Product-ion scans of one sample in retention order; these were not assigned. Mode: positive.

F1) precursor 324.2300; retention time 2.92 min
msms:
- [208.1272, 34]
- [232.1131, 37]
- [249.1943, 714]
- [259.1019, 47]
- [260.1082, 116]
- [263.1332, 125]
- [291.1285, 590]
- [292.1343, 79]
- [294.1501, 91]
- [324.2264, 999]

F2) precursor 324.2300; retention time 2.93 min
msms:
- [208.0790, 48]
- [212.1183, 61]
- [222.0865, 99]
- [249.2050, 999]
- [254.1429, 89]
- [263.1561, 79]
- [291.1283, 597]
- [292.1518, 114]
- [294.1592, 53]
- [306.1537, 139]
- [307.1701, 116]

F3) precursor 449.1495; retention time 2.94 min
msms:
- [260.9928, 62]
- [337.0243, 528]
- [393.0870, 999]
- [449.1491, 110]

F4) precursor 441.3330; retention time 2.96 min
msms:
- [102.1093, 119]
- [140.1353, 166]
- [184.1715, 479]
- [258.1837, 69]
- [301.2454, 107]
- [302.1973, 112]
- [341.2655, 999]
- [383.0160, 238]
- [423.2678, 62]

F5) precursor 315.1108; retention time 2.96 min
msms:
- [121.0652, 221]
- [126.1088, 66]
- [153.1273, 93]
- [153.9418, 92]
- [187.1119, 999]
- [213.1298, 104]
- [216.1232, 247]
- [217.1257, 213]
- [226.1821, 201]
- [227.1436, 144]
- [241.0977, 230]
- [255.1131, 559]
- [255.1585, 334]
- [259.1330, 81]
- [269.1902, 381]
- [273.1879, 109]
- [283.1089, 589]
- [297.1540, 113]
- [297.1857, 471]
- [298.3407, 70]

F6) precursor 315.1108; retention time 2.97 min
msms:
- [121.1352, 42]
- [169.1419, 42]
- [176.9882, 42]
- [181.1435, 47]
- [183.1666, 94]
- [187.1097, 349]
- [199.1620, 52]
- [201.1094, 52]
- [209.1859, 109]
- [211.2375, 57]
- [216.1888, 146]
- [217.1267, 195]
- [226.2622, 118]
- [227.1905, 89]
- [233.2419, 41]
- [244.2768, 70]
- [245.2234, 120]
- [253.0714, 53]
- [255.2157, 376]
- [257.1679, 71]
- [259.1910, 67]
- [269.1851, 309]
- [270.2404, 54]
- [271.1608, 72]
- [272.2420, 58]
- [273.1772, 153]
- [279.2390, 194]
- [283.1336, 336]
- [287.1670, 151]
- [295.2746, 40]
- [296.2038, 78]
- [297.2330, 999]
- [298.2143, 141]

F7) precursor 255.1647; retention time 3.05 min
msms:
- [113.1075, 40]
- [167.1706, 119]
- [191.0964, 45]
- [195.1389, 143]
- [197.1556, 46]
- [209.2003, 167]
- [219.1976, 99]
- [223.1020, 999]
- [227.2273, 74]
- [237.1165, 737]
- [238.2115, 122]

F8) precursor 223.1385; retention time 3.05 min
msms:
- [110.0648, 54]
- [150.0491, 52]
- [162.0746, 53]
- [163.0811, 428]
- [163.1108, 51]
- [164.1015, 44]
- [164.9579, 224]
- [177.1276, 61]
- [191.0761, 61]
- [195.1070, 999]
- [205.1228, 63]

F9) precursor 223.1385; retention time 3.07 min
msms:
- [113.0960, 51]
- [135.1233, 43]
- [137.1347, 54]
- [147.1216, 55]
- [149.1565, 60]
- [163.1114, 207]
- [167.1021, 74]
- [177.1155, 132]
- [179.2063, 54]
- [181.1088, 84]
- [187.1469, 112]
- [191.1349, 999]
- [195.1101, 321]
- [205.1364, 874]

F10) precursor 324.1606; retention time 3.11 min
msms:
- [208.1277, 59]
- [217.1030, 45]
- [231.1071, 56]
- [232.1138, 83]
- [233.1227, 41]
- [259.1022, 90]
- [260.1084, 197]
- [263.1334, 196]
- [291.1286, 786]
- [292.1345, 110]
- [294.1503, 127]
- [324.1609, 999]

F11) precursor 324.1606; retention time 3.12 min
msms:
- [208.1389, 49]
- [222.0868, 103]
- [263.0957, 108]
- [291.1530, 999]
- [292.1387, 102]
- [294.1422, 129]
- [305.1315, 52]
- [306.1713, 77]
- [307.1633, 48]
- [324.1562, 870]

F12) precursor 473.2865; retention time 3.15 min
msms:
- [184.1638, 55]
- [302.1678, 76]
- [333.1745, 188]
- [373.2113, 999]
- [417.2163, 60]
- [426.2899, 186]
- [455.2360, 45]
- [473.2812, 377]

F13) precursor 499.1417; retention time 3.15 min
msms:
- [189.0317, 195]
- [198.9928, 159]
- [213.0086, 134]
- [245.0945, 247]
- [387.0171, 315]
- [443.0799, 999]
- [499.1422, 108]

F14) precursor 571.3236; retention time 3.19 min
msms:
- [202.1209, 193]
- [284.1787, 42]
- [331.0857, 48]
- [371.2099, 999]
- [372.2958, 50]
- [402.2515, 46]
- [524.3312, 74]

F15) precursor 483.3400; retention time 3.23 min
msms:
- [184.1701, 433]
- [285.1815, 42]
- [385.2707, 999]

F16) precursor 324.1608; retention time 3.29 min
msms:
- [99.0117, 79]
- [208.0735, 224]
- [222.1716, 428]
- [240.1793, 52]
- [260.1533, 66]
- [263.1560, 145]
- [264.2107, 67]
- [291.1435, 999]
- [292.2149, 197]
- [294.2178, 114]
- [296.2344, 51]
- [306.1645, 248]
- [307.2608, 106]

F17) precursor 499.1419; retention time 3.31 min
msms:
- [189.0315, 239]
- [198.9926, 199]
- [213.0083, 42]
- [245.0943, 331]
- [387.0167, 309]
- [443.0795, 999]
- [499.1417, 84]

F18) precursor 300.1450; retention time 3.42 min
msms:
- [160.0408, 85]
- [167.1302, 47]
- [185.0052, 47]
- [199.1952, 56]
- [212.1825, 71]
- [222.1722, 69]
- [225.1760, 55]
- [226.2512, 79]
- [229.1222, 45]
- [237.1529, 104]
- [239.1860, 53]
- [240.1044, 162]
- [241.2135, 105]
- [242.3066, 63]
- [254.1574, 126]
- [255.2020, 77]
- [258.2069, 61]
- [264.2701, 121]
- [265.1898, 46]
- [268.1321, 191]
- [269.2964, 128]
- [272.3045, 102]
- [281.2385, 47]
- [282.3084, 775]
- [283.1459, 999]

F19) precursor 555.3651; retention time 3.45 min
msms:
- [216.1276, 162]
- [298.1483, 778]
- [341.2603, 228]
- [423.3196, 999]

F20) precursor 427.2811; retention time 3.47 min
msms:
- [123.0522, 44]
- [140.0654, 146]
- [185.1580, 46]
- [258.1384, 459]
- [269.1706, 63]
- [315.2027, 295]
- [367.0601, 48]
- [380.2752, 999]
- [395.2531, 45]
- [409.1742, 169]
- [410.2258, 77]

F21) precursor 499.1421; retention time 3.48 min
msms:
- [189.0317, 254]
- [198.9928, 204]
- [245.0946, 343]
- [387.0172, 325]
- [443.0799, 999]
- [499.1425, 86]

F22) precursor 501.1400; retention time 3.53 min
msms:
- [102.0914, 50]
- [189.0316, 263]
- [200.9895, 197]
- [245.0943, 342]
- [389.0142, 323]
- [444.0824, 45]
- [445.0773, 999]
- [501.1408, 81]

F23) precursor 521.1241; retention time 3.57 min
msms:
- [123.1111, 68]
- [335.2755, 75]
- [350.8948, 87]
- [376.9933, 68]
- [387.8921, 115]
- [389.6986, 74]
- [391.4666, 90]
- [401.3531, 115]
- [406.4828, 84]
- [409.3807, 68]
- [414.7236, 97]
- [417.2425, 86]
- [419.2592, 117]
- [423.1584, 115]
- [425.3640, 80]
- [427.3037, 73]
- [431.1908, 96]
- [433.2433, 79]
- [441.3281, 69]
- [444.3799, 111]
- [445.2673, 172]
- [459.3176, 138]
- [460.4654, 92]
- [461.2686, 456]
- [463.2731, 703]
- [468.2592, 69]
- [475.3549, 133]
- [477.2910, 169]
- [479.0929, 120]
- [485.1607, 282]
- [486.2057, 84]
- [489.2211, 515]
- [502.4808, 270]
- [503.3080, 999]
- [504.3551, 655]
- [515.6990, 91]

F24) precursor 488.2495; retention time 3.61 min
msms:
- [123.0840, 61]
- [216.1116, 833]
- [274.1057, 999]
- [298.1800, 82]
- [356.2210, 64]
- [440.1776, 60]
- [471.3094, 374]
- [482.1213, 134]

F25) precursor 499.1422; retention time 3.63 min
msms:
- [189.0314, 147]
- [198.9926, 128]
- [213.0084, 199]
- [245.0942, 198]
- [331.0865, 55]
- [361.2355, 387]
- [387.0166, 303]
- [443.0793, 999]
- [499.1416, 135]

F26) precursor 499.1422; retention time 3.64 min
msms:
- [361.2820, 181]
- [441.2482, 193]
- [443.0847, 999]
- [481.2976, 85]

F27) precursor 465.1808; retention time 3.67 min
msms:
- [331.1266, 41]
- [387.1501, 649]
- [408.1560, 72]
- [409.0985, 458]
- [433.1331, 999]

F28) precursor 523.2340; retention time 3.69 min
msms:
- [191.1357, 49]
- [315.2399, 46]
- [365.1523, 41]
- [385.4026, 41]
- [393.0302, 51]
- [421.3041, 74]
- [423.2112, 77]
- [433.3657, 86]
- [435.3652, 52]
- [441.1019, 45]
- [443.4234, 73]
- [449.2768, 40]
- [451.3701, 67]
- [458.8424, 160]
- [463.1807, 301]
- [465.1866, 999]
- [467.3477, 43]
- [477.2802, 55]
- [479.1978, 86]
- [487.4616, 107]
- [488.3300, 49]
- [491.2425, 109]
- [495.2447, 41]
- [504.3517, 49]
- [505.3159, 382]
- [506.2463, 346]
- [514.1266, 64]
- [514.9415, 80]

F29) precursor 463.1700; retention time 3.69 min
msms:
- [275.0086, 153]
- [351.0399, 218]
- [407.1027, 999]
- [463.1695, 531]

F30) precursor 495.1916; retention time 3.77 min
msms:
- [369.2041, 132]
- [439.1176, 999]

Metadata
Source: Homo sapiens
MS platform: LTQ Velos ETD
Study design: Cerebrospinal fluid from patients with undiagnosed diseases, their relatives and a reference population of people with no known metabolic disease was analysed by lipidomics and metabolomics. Each patient is compared against the reference population to find outlying metabolites and lipids.
Method: LC-MS/MS lipidomics, positive mode
Material: cerebrospinal fluid
Clinical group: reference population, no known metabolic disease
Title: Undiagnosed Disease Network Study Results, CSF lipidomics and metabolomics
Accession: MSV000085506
